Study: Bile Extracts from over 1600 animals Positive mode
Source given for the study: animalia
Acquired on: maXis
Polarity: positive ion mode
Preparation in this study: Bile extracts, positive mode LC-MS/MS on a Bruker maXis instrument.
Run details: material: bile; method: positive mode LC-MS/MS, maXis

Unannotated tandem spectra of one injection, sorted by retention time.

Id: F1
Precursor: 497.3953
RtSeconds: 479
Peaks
m=98.984 h=3
m=137.044 h=2
m=184.069 h=4
m=193.118 h=3
m=242.116 h=2
m=339.260 h=2
m=381.282 h=3
m=467.384 h=2
m=495.334 h=5
m=497.396 h=100

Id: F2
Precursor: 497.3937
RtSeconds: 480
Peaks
m=104.106 h=4
m=145.095 h=3
m=147.114 h=3
m=177.087 h=5
m=184.067 h=7
m=341.304 h=4
m=381.272 h=5
m=463.301 h=3
m=495.332 h=4
m=497.393 h=100

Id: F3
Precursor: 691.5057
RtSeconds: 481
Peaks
m=184.074 h=8
m=196.069 h=3
m=264.273 h=3
m=353.230 h=12
m=409.259 h=5
m=410.239 h=3
m=688.427 h=3
m=689.405 h=5
m=689.473 h=16
m=691.511 h=100

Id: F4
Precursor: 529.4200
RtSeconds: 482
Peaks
m=107.090 h=2
m=134.997 h=2
m=227.122 h=3
m=250.116 h=2
m=339.278 h=2
m=497.385 h=6
m=497.414 h=6
m=526.388 h=2
m=527.383 h=6
m=529.416 h=100

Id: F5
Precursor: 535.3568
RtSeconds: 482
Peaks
m=135.115 h=4
m=136.117 h=4
m=197.074 h=18
m=198.082 h=3
m=253.107 h=5
m=339.301 h=3
m=533.252 h=3
m=533.320 h=3
m=533.377 h=9
m=535.358 h=100

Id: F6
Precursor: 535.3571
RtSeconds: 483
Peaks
m=95.085 h=5
m=147.996 h=5
m=149.130 h=4
m=195.099 h=7
m=197.039 h=4
m=197.077 h=12
m=339.291 h=4
m=484.235 h=4
m=533.348 h=13
m=535.360 h=100

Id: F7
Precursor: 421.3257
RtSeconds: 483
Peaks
m=98.962 h=7
m=160.118 h=5
m=184.076 h=29
m=221.055 h=8
m=318.169 h=5
m=355.192 h=4
m=355.262 h=16
m=421.332 h=100

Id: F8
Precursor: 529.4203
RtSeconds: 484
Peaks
m=165.168 h=4
m=201.116 h=3
m=210.100 h=3
m=215.068 h=3
m=219.180 h=3
m=341.306 h=5
m=497.415 h=9
m=527.376 h=5
m=529.420 h=100

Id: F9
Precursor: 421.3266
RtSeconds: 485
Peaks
m=146.979 h=5
m=184.073 h=100
m=185.067 h=6
m=188.009 h=6
m=188.997 h=6
m=255.198 h=6
m=311.136 h=6
m=355.160 h=5
m=355.268 h=6
m=421.323 h=52

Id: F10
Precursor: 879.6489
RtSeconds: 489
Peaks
m=184.067 h=12
m=200.950 h=18
m=226.947 h=8
m=336.937 h=9
m=696.469 h=10
m=696.596 h=100
m=697.594 h=36
m=699.602 h=9
m=820.579 h=11
m=821.575 h=8

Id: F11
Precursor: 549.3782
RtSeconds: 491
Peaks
m=121.097 h=4
m=181.080 h=5
m=209.120 h=5
m=211.093 h=19
m=212.078 h=4
m=267.115 h=4
m=413.264 h=6
m=547.373 h=9
m=547.444 h=6
m=549.374 h=100

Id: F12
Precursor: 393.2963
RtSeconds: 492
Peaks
m=124.998 h=14
m=148.974 h=5
m=149.022 h=100
m=150.020 h=7
m=168.029 h=7
m=184.070 h=43
m=236.226 h=16
m=237.206 h=5
m=264.251 h=7
m=264.268 h=10

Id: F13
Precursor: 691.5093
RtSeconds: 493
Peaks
m=124.999 h=3
m=184.072 h=100
m=185.078 h=7
m=621.456 h=2
m=689.496 h=9
m=691.515 h=28

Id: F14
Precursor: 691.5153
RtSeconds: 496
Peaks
m=124.998 h=2
m=184.071 h=100
m=185.077 h=4
m=186.080 h=3
m=226.947 h=3
m=409.254 h=2
m=688.487 h=3
m=689.483 h=6

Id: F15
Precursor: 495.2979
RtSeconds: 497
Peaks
m=95.079 h=4
m=154.996 h=4
m=158.967 h=9
m=183.099 h=6
m=184.080 h=12
m=195.089 h=13
m=297.220 h=5
m=339.206 h=5
m=340.224 h=5
m=495.298 h=100

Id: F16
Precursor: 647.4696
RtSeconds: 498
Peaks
m=235.011 h=5
m=309.191 h=8
m=313.274 h=10
m=335.181 h=28
m=336.183 h=6
m=339.278 h=5
m=365.168 h=6
m=391.207 h=17
m=645.486 h=23
m=647.463 h=100

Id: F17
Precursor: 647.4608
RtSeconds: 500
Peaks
m=184.073 h=10
m=293.214 h=7
m=311.251 h=7
m=313.265 h=8
m=335.176 h=17
m=349.235 h=7
m=611.464 h=9
m=645.438 h=29
m=645.484 h=20
m=647.458 h=100

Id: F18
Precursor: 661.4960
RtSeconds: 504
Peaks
m=184.079 h=4
m=184.893 h=5
m=200.952 h=4
m=305.207 h=7
m=323.222 h=7
m=349.191 h=5
m=379.250 h=4
m=620.507 h=3
m=659.462 h=9
m=661.499 h=100

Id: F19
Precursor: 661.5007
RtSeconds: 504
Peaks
m=165.096 h=4
m=184.893 h=4
m=264.235 h=4
m=305.205 h=6
m=323.226 h=11
m=337.231 h=4
m=379.233 h=7
m=393.304 h=4
m=659.462 h=22
m=661.499 h=100

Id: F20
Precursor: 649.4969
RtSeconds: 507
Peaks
m=200.950 h=10
m=313.275 h=11
m=337.230 h=13
m=393.203 h=10
m=579.414 h=11
m=646.427 h=13
m=646.535 h=16
m=647.442 h=38
m=647.487 h=37
m=649.496 h=100

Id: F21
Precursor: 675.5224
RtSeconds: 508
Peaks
m=124.999 h=3
m=184.072 h=100
m=185.075 h=8
m=200.950 h=18
m=226.954 h=3
m=336.928 h=4
m=337.231 h=4
m=673.470 h=6
m=673.509 h=5
m=675.519 h=26

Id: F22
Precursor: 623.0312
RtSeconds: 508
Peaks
m=393.970 h=31
m=415.971 h=17
m=455.991 h=16
m=476.000 h=22
m=477.988 h=50
m=540.005 h=100
m=558.018 h=45
m=621.442 h=16
m=621.474 h=15
m=623.031 h=91

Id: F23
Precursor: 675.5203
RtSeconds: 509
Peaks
m=184.006 h=2
m=184.072 h=100
m=185.075 h=3
m=200.952 h=12
m=221.112 h=2
m=337.231 h=3
m=672.451 h=2
m=673.475 h=6
m=673.504 h=5
m=675.516 h=23

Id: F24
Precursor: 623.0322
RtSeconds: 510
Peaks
m=393.962 h=19
m=413.970 h=19
m=415.965 h=18
m=477.987 h=53
m=540.006 h=94
m=541.017 h=19
m=558.012 h=43
m=621.427 h=20
m=621.470 h=20
m=623.028 h=100

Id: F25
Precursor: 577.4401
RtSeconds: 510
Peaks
m=199.137 h=6
m=293.206 h=20
m=313.276 h=6
m=343.199 h=7
m=349.238 h=7
m=574.401 h=8
m=574.487 h=6
m=575.400 h=10
m=575.448 h=14
m=577.439 h=100

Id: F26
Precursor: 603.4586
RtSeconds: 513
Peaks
m=189.151 h=6
m=200.948 h=7
m=293.197 h=8
m=294.947 h=6
m=311.261 h=9
m=321.233 h=6
m=600.430 h=11
m=601.387 h=7
m=601.436 h=9
m=603.455 h=100

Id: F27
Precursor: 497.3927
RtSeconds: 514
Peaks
m=97.108 h=4
m=137.041 h=3
m=158.964 h=23
m=177.041 h=3
m=180.082 h=3
m=226.074 h=3
m=226.948 h=12
m=252.086 h=3
m=495.384 h=4
m=497.394 h=100

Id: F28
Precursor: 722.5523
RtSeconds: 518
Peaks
m=184.071 h=6
m=185.081 h=2
m=200.954 h=5
m=216.919 h=3
m=226.951 h=8
m=244.974 h=5
m=719.520 h=3
m=720.486 h=3
m=720.527 h=3
m=722.557 h=100

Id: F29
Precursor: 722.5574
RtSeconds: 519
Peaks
m=135.004 h=4
m=158.957 h=3
m=184.071 h=26
m=185.075 h=5
m=200.953 h=6
m=216.919 h=6
m=226.950 h=4
m=719.502 h=4
m=720.516 h=7
m=722.554 h=100

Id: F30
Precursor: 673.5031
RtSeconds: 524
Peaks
m=158.960 h=8
m=184.071 h=100
m=200.948 h=73
m=226.953 h=15
m=335.208 h=12
m=336.925 h=27
m=604.453 h=9
m=605.442 h=9
m=607.414 h=8
m=671.495 h=11
